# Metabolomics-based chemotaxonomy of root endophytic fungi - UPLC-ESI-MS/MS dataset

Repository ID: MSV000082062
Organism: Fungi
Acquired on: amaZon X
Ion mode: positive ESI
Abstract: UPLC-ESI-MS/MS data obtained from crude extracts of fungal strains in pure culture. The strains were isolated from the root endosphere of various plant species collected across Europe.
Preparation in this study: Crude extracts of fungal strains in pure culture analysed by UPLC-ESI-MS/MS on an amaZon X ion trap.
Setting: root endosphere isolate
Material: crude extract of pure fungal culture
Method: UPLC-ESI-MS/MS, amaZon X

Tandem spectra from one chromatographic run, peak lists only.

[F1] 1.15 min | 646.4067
large (> 50 %): 554.064, 598.028 | medium (15–50 %): 551.025, 555.026, 599.038 | small (≤ 15 %): 506.046, 552.087, 550.014, 556.035, 503.068, 205.046, 600.016, 444.001, 504.082, 536.025, 349.970, 462.053, 579.988, 507.015, 521.003, 618.993, 560.484, 549.053, 532.011, 595.937, 463.071, 537.125, 553.142, 561.921

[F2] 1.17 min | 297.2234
large (> 50 %): 249.058, 203.040, 231.054, 261.022 | medium (15–50 %): 213.025, 175.000, 249.965, 180.069, 189.083, 251.032, 218.990, 279.067, 173.045 | small (≤ 15 %): 121.032, 177.163, 201.098, 123.028, 169.022, 239.055, 136.897, 147.022, 137.122, 185.182, 193.146, 266.147, 263.241, 233.071, 241.216, 182.053, 149.117, 127.051, 160.959, 220.240, 133.178, 277.130, 191.022

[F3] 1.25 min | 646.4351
large (> 50 %): 598.046, 554.066, 551.011, 555.024 | medium (15–50 %): 598.944 | small (≤ 15 %): 555.965, 503.148, 552.043, 615.128, 591.333, 634.119, 457.053, 579.966, 458.069, 443.941, 442.239, 506.024, 600.032, 407.741, 568.110, 447.088, 553.049, 205.050, 612.086, 603.953, 445.057, 415.991, 556.368, 504.039, 567.055, 507.005, 549.398, 441.241, 234.897, 415.178, 441.897

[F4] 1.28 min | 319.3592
large (> 50 %): 273.990, 180.999, 179.053, 300.327, 110.897 | medium (15–50 %): 303.116, 289.991, 233.865, 227.147, 272.303, 271.116, 183.053, 163.177, 299.366, 302.084, 107.959, 284.240 | small (≤ 15 %): 295.679, 151.082, 241.145

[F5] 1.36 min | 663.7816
large (> 50 %): 607.284, 551.248 | medium (15–50 %): 552.252, 496.230, 495.244 | small (≤ 15 %): 608.037, 608.284, 553.276, 549.189, 596.179, 334.055, 633.772, 449.190, 570.116, 541.654, 400.678, 608.556, 604.959, 337.206, 444.991, 602.118, 450.741, 586.022, 599.718, 627.989, 550.812, 568.053, 551.750, 654.742, 497.212, 599.896, 570.434, 632.709, 524.090, 462.303, 646.913

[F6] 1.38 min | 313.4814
large (> 50 %): 228.995, 109.130, 215.209, 150.035, 296.297, 199.928 | medium (15–50 %): 260.053, 238.125, 111.102, 255.209, 279.147, 292.803, 295.178, 296.711, 285.085, 293.959, 144.999, 102.053 | small (≤ 15 %): 125.054, 238.927, 198.113, 268.208, 239.216, 228.115, 183.896, 206.204, 271.948, 201.886

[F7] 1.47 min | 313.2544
large (> 50 %): 123.092 | medium (15–50 %): 137.147, 295.219, 172.178, 296.272, 297.117, 106.961, 165.125, 303.678, 163.146, 201.178, 257.233 | small (≤ 15 %): 110.991, 181.115, 249.084, 293.303, 253.084, 142.990, 242.240, 137.928, 238.177, 255.208, 191.084, 251.147, 270.926, 279.052, 253.991, 285.049, 145.047, 294.706

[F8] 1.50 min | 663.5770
large (> 50 %): 607.333 | medium (15–50 %): 551.266, 552.311, 608.311 | small (≤ 15 %): 495.119, 627.711, 549.094, 553.211, 636.147, 496.155, 495.338, 616.877, 426.805, 304.038, 497.210, 332.054, 603.241, 601.121, 359.834, 337.116, 307.993, 618.107, 643.615, 311.303, 411.397, 528.217, 496.365, 519.397, 513.179, 619.929, 608.463, 645.240, 645.928, 639.491, 496.496, 641.584

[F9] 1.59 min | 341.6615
large (> 50 %): 318.834, 171.022, 323.054, 249.085, 311.125, 267.213, 306.867, 339.897, 294.866, 323.865, 123.051, 167.991, 282.115, 307.183 | medium (15–50 %): 266.928, 285.059, 325.237, 127.022, 278.991, 277.054, 149.084, 325.078, 312.740, 157.085, 216.271, 199.053, 158.834, 217.053, 265.276, 109.145, 101.115, 280.324 | small (≤ 15 %): 251.207, 285.349, 284.083, 111.104

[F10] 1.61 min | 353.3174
large (> 50 %): 334.058 | medium (15–50 %): 323.241, 334.712, 211.950 | small (≤ 15 %): 253.178, 321.147, 336.232, 332.303, 242.022, 289.084, 280.084, 214.942, 185.177, 284.930, 336.012, 164.959, 238.991, 103.084, 306.990, 173.991, 318.180, 316.022, 326.176, 261.210, 351.800

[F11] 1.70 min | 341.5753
large (> 50 %): 324.653, 296.210 | medium (15–50 %): 322.274, 281.064, 306.272, 277.892, 267.116, 219.991, 199.161, 312.349, 304.743, 253.022, 291.241, 266.242, 149.022, 111.140, 325.019, 326.897, 302.022, 191.146 | small (≤ 15 %): 123.147, 171.115, 320.021, 305.303, 248.272, 285.304, 161.114, 145.052, 284.333, 265.179, 304.177, 323.302, 248.833, 109.017, 201.048, 325.222

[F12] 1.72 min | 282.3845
large (> 50 %): 265.261, 247.184, 111.108 | medium (15–50 %): 165.029, 245.120, 252.272, 142.053, 248.158, 122.143, 246.218, 191.027, 135.101, 149.097, 163.141 | small (≤ 15 %): 140.084, 129.053, 180.034, 151.990, 183.075, 177.053, 121.121, 218.116, 114.084, 239.865, 151.166, 263.227, 248.304, 209.209, 107.084, 262.303, 195.052, 264.147, 223.178, 166.848, 154.052, 266.146

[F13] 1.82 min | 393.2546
large (> 50 %): 268.128, 251.139 | medium (15–50 %): 161.053, 269.191, 267.103, 335.211, 307.084, 374.272, 242.116, 215.147, 297.116, 375.304, 173.115 | small (≤ 15 %): 220.053, 336.121, 353.086, 388.803, 381.898, 334.928, 199.084, 337.774, 339.116, 308.866, 148.990, 321.241, 214.104, 225.084, 370.446, 337.057, 211.116, 331.744, 180.209, 226.116, 377.245, 378.210, 292.178

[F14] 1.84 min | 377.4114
large (> 50 %): 251.130 | medium (15–50 %): 254.148, 159.097, 197.094, 292.267, 371.086, 234.144, 361.121 | small (≤ 15 %): 252.046, 157.008, 199.117, 349.897, 249.095, 227.093, 294.303, 374.899, 211.116, 293.122, 355.432, 168.996, 265.290, 223.147, 332.100, 156.053, 355.120, 362.397, 228.210, 184.991, 291.091, 207.209, 338.241, 297.053, 171.051, 248.179, 129.019, 364.084

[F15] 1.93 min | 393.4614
large (> 50 %): 268.069, 269.140, 375.120 | medium (15–50 %): 267.177, 331.023, 355.928, 250.200, 336.138, 373.051, 171.061, 309.992, 278.929, 270.065, 307.116, 378.334, 376.209, 249.011, 356.928, 270.247, 371.961, 341.996, 377.161, 191.959, 211.178, 291.334, 183.115, 201.084, 249.217, 251.272, 352.115 | small (≤ 15 %): 377.323, 266.178, 353.178, 308.996, 373.778, 372.429

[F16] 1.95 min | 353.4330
large (> 50 %): 334.194, 329.211, 238.142, 241.022, 214.910, 285.034 | medium (15–50 %): 335.672, 212.046, 308.029, 294.021, 306.991, 278.022, 337.960, 321.021, 330.833, 300.928, 335.241, 159.146, 165.084, 333.054, 235.053, 349.209 | small (≤ 15 %): 310.958, 236.990, 188.052, 277.209, 337.020, 181.020, 216.957, 309.861

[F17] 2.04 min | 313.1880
large (> 50 %): 271.116, 157.136, 257.239, 267.116, 123.149 | medium (15–50 %): 279.146, 299.085, 258.866, 238.084, 139.085, 293.241, 277.053, 127.100, 295.022, 269.022, 149.022, 145.053, 165.143, 213.209, 121.115, 193.001, 270.053, 294.177, 258.114, 220.115, 252.991 | small (≤ 15 %): 255.959, 296.145, 174.114, 171.082, 102.989, 100.023, 239.021, 253.865, 297.142, 288.792

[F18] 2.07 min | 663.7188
large (> 50 %): 607.304, 551.232, 552.249 | medium (15–50 %): 496.232, 553.291, 608.326 | small (≤ 15 %): 495.220, 645.626, 617.210, 606.842, 549.288, 396.062, 576.492, 626.053, 600.678, 607.618, 603.022, 526.553, 645.295, 600.029, 627.179, 581.834, 366.147, 539.303, 335.997, 513.147, 550.365, 646.428, 583.866, 584.992, 573.887, 605.647, 497.275, 353.043, 606.490, 647.220

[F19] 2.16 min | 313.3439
large (> 50 %): 161.116, 257.321, 228.143, 158.115, 290.772, 137.174, 226.053 | medium (15–50 %): 119.084, 225.053, 234.272, 298.147, 252.897, 163.178, 270.085, 125.991, 125.085, 266.959, 235.022, 242.115, 187.210, 122.926, 213.053, 291.772, 285.085, 267.249, 297.114, 243.084, 201.177 | small (≤ 15 %): 169.021, 256.017, 251.111, 131.143, 240.105

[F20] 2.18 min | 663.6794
large (> 50 %): 607.339, 551.198 | medium (15–50 %): 608.236, 552.199, 495.301, 496.205 | small (≤ 15 %): 551.469, 647.276, 581.894, 601.960, 553.289, 335.147, 439.242, 566.985, 641.022, 288.272, 615.687, 336.074, 385.897, 645.212, 648.334, 477.116, 646.181, 641.709, 572.022, 532.897, 609.240, 550.177, 319.959, 403.428, 423.867, 355.897, 588.092, 541.020, 336.856, 587.335

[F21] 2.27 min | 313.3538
large (> 50 %): 267.227, 295.164, 223.147, 117.053, 277.007, 219.121, 141.147, 294.303, 191.116 | medium (15–50 %): 131.088, 227.022, 285.116, 239.272, 199.834, 184.896, 267.897, 158.959, 227.990, 179.084, 228.217, 297.334, 160.927, 257.204, 174.865, 296.137, 255.084 | small (≤ 15 %): 233.052, 237.145, 205.020, 100.114, 273.097, 296.867, 167.079, 136.160

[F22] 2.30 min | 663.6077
large (> 50 %): 551.278, 607.269, 552.300 | medium (15–50 %): 608.309, 496.161, 553.305, 646.182, 495.195, 598.848, 625.711 | small (≤ 15 %): 497.265, 645.141, 607.720, 609.241, 607.419, 628.398, 587.022, 549.459, 533.897, 620.847, 336.139, 552.535, 335.274, 641.153, 650.053, 354.220, 608.416, 517.960, 640.846, 217.928, 452.960, 550.209, 511.185, 371.835, 320.967, 440.272

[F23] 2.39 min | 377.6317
large (> 50 %): 251.148 | medium (15–50 %): 309.256, 253.163, 361.776, 358.933, 157.102, 159.080, 252.151, 177.064, 293.121, 197.142, 135.084 | small (≤ 15 %): 371.400, 211.022, 193.897, 307.147, 170.980, 352.397, 212.991, 361.198, 214.147, 295.147, 249.116, 239.209, 349.240, 221.053, 356.961, 284.022, 329.209, 198.061, 358.272, 226.022, 188.929, 158.118, 263.084, 154.178

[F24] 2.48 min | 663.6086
large (> 50 %): 551.243, 607.354 | medium (15–50 %): 552.283, 608.259, 495.273, 496.177 | small (≤ 15 %): 266.929, 553.316, 263.866, 384.073, 644.230, 646.854, 644.648, 604.553, 615.879, 324.014, 618.680, 440.272, 621.339, 397.928, 546.990, 439.741, 616.688, 559.928, 655.304, 334.084, 639.773, 615.459, 608.644, 527.865, 571.866, 336.147, 646.111, 599.772, 590.428, 600.658

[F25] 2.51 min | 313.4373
large (> 50 %): 216.054, 295.203, 161.147, 301.772, 239.072 | medium (15–50 %): 257.202, 109.084, 219.111, 227.076, 124.986, 294.273, 239.300, 277.305, 101.952, 213.021, 238.178, 137.153, 267.053, 136.896, 253.959, 258.053, 185.178, 221.146, 140.053, 269.272 | small (≤ 15 %): 198.053, 220.146, 135.115, 150.907, 277.114, 215.020, 152.019, 296.142, 297.110, 123.042, 268.824

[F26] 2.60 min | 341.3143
large (> 50 %): 165.178, 216.147, 151.004, 215.181, 324.272, 323.093, 311.147, 132.116, 323.842, 260.085, 322.303, 283.084 | medium (15–50 %): 308.116, 295.209, 304.053, 312.110, 242.967, 281.083, 166.084, 282.280, 153.989, 282.020, 285.083 | small (≤ 15 %): 255.208, 222.017, 322.052

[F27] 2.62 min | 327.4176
large (> 50 %): 291.171, 309.030, 249.142, 230.995, 213.117, 311.108, 225.773, 299.116 | medium (15–50 %): 214.050, 250.090, 237.240, 272.993, 211.147, 256.158, 194.241, 310.048, 127.067, 308.241, 159.085, 280.751, 203.209, 283.209, 199.021, 231.050, 273.154 | small (≤ 15 %): 250.284, 294.989, 292.082, 175.116, 281.208, 185.145, 322.678, 281.834, 173.083, 259.048, 290.866

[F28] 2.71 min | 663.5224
large (> 50 %): 607.298, 551.196 | medium (15–50 %): 495.269, 608.241, 552.288, 496.164, 552.097, 553.308 | small (≤ 15 %): 549.222, 607.626, 641.147, 382.991, 497.339, 528.938, 608.376, 563.743, 626.928, 449.116, 545.866, 402.022, 608.869, 645.741, 620.272, 599.835, 644.647, 562.366, 581.240, 414.772, 621.097, 598.053, 646.241, 606.836, 574.400, 334.132, 363.084, 496.340

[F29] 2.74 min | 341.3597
large (> 50 %): 296.022, 286.254, 241.084, 111.079, 323.103, 241.978 | medium (15–50 %): 164.995, 265.249, 295.365, 137.053, 249.209, 312.084, 183.208, 138.176, 281.115, 228.927, 109.095 | small (≤ 15 %): 324.084, 325.146, 136.048, 326.110, 285.354, 198.825, 215.075

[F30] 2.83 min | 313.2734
large (> 50 %): 267.086, 239.186, 123.116 | medium (15–50 %): 220.991, 295.007, 256.050, 215.240, 201.147, 253.084, 308.710, 297.178, 269.178, 159.147, 238.178, 124.871, 135.103 | small (≤ 15 %): 156.145, 296.330, 249.073, 279.105, 293.792

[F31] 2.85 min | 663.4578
large (> 50 %): 551.322, 607.333 | medium (15–50 %): 608.336, 552.291, 495.261, 628.099, 496.186 | small (≤ 15 %): 631.545, 530.116, 552.683, 645.805, 378.991, 528.837, 567.741, 334.070, 577.093, 502.053, 608.080, 606.147, 631.930, 550.906, 597.591, 633.585, 644.248, 569.897, 648.241, 616.928, 527.240, 218.084, 507.804, 497.084, 570.761, 395.053, 476.741, 549.555, 549.205

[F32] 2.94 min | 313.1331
large (> 50 %): 177.072, 145.037 | medium (15–50 %): 151.178, 256.084, 172.155, 148.991, 294.132, 147.120, 211.084, 257.212, 137.178 | small (≤ 15 %): 293.178, 277.991, 279.022, 171.149, 185.053, 109.115, 227.022, 267.185, 219.271, 195.022, 199.864, 215.115, 166.022, 159.053, 282.988, 299.083, 123.083, 285.241, 187.178, 100.983, 226.021, 220.272, 136.981, 217.819

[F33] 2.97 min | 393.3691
large (> 50 %): 268.137 | medium (15–50 %): 376.357, 335.365, 267.068, 365.241, 376.120, 335.084, 322.124, 311.256, 382.053, 297.148, 269.169, 251.162, 372.391 | small (≤ 15 %): 130.022, 377.268, 187.147, 197.084, 266.185, 364.272, 225.105, 305.178, 348.953, 211.014, 323.241, 157.178, 174.928, 265.927, 114.959, 349.261, 211.191, 212.053, 375.367, 171.115, 272.116, 248.116

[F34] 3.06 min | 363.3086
large (> 50 %): 299.928, 211.115, 342.210, 180.928, 303.088, 194.928 | medium (15–50 %): 333.084, 202.141, 346.192, 345.022, 307.022, 250.053 | small (≤ 15 %): 245.114, 264.891, 359.356, 161.042

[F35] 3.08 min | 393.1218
large (> 50 %): 268.085, 376.366 | medium (15–50 %): 291.195, 267.807, 148.936, 299.053, 363.938, 199.097, 351.078, 173.084, 267.094, 211.005, 333.803, 335.209 | small (≤ 15 %): 159.154, 330.115, 183.116, 389.907, 186.115, 201.115, 342.240, 169.147, 375.839, 337.085, 156.990, 194.959, 188.984, 251.045, 260.710, 391.365, 227.209, 307.180, 365.147, 269.138, 294.022, 333.114

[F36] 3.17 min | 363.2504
large (> 50 %): 274.084, 159.210, 282.741, 245.210, 343.397, 345.002, 319.781 | medium (15–50 %): 134.903, 303.105, 282.022, 188.959, 286.137, 316.083, 321.335, 270.053, 301.835, 186.990, 331.159, 330.083 | small (≤ 15 %): 359.021, 341.864, 326.145, 344.373, 238.142, 310.928, 301.175, 304.080, 300.893, 320.132, 343.168, 295.042, 258.011

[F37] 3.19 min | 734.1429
large (> 50 %): 671.321, 667.522, 525.786, 586.147, 696.741, 333.960, 651.243, 715.271, 479.369, 418.992, 675.272, 715.728, 692.108, 670.022, 718.334, 641.866 | medium (15–50 %): 475.866, 477.992, 646.678, 688.147, 672.064, 717.115, 670.823, 710.993, 675.468, 691.022, 364.959, 707.956, 685.928, 688.649, 710.647, 566.678, 654.210, 728.178, 721.256, 391.710

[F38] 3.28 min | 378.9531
large (> 50 %): 157.073, 251.091, 252.078, 143.159 | medium (15–50 %): 364.744, 162.959, 184.108, 268.100, 212.006, 332.084, 252.280, 226.996, 130.928, 159.101, 262.866, 145.084, 343.147, 265.209, 293.178, 254.116, 209.147, 357.120, 361.164, 323.222, 359.106, 249.960, 171.081, 334.173, 342.084, 362.151, 253.209, 259.209, 136.147, 248.121, 358.217, 185.107

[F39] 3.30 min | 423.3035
large (> 50 %): 310.144, 404.010, 404.229, 369.154 | medium (15–50 %): 415.435, 403.164, 320.241, 348.306, 335.027, 379.244, 362.084, 372.428, 374.959, 384.115, 271.896, 282.772, 393.742, 402.272, 291.054, 407.117, 405.991, 334.022, 157.115, 343.084, 400.865, 280.959 | small (≤ 15 %): 340.085, 367.904, 349.959, 159.115, 352.834, 326.928, 177.958, 378.959, 395.021, 295.082

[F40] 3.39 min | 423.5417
large (> 50 %): 405.335, 307.178, 336.299, 406.378, 289.088, 175.178, 133.022, 249.148, 166.115, 363.960, 382.053, 324.990, 310.053, 328.272, 419.992 | medium (15–50 %): 378.272, 361.085, 375.828, 380.147, 273.990, 332.084, 301.053, 334.084, 261.147, 269.209, 384.397, 406.022, 147.114, 362.896, 313.218, 394.358, 313.373, 277.178, 379.089, 359.396, 308.145
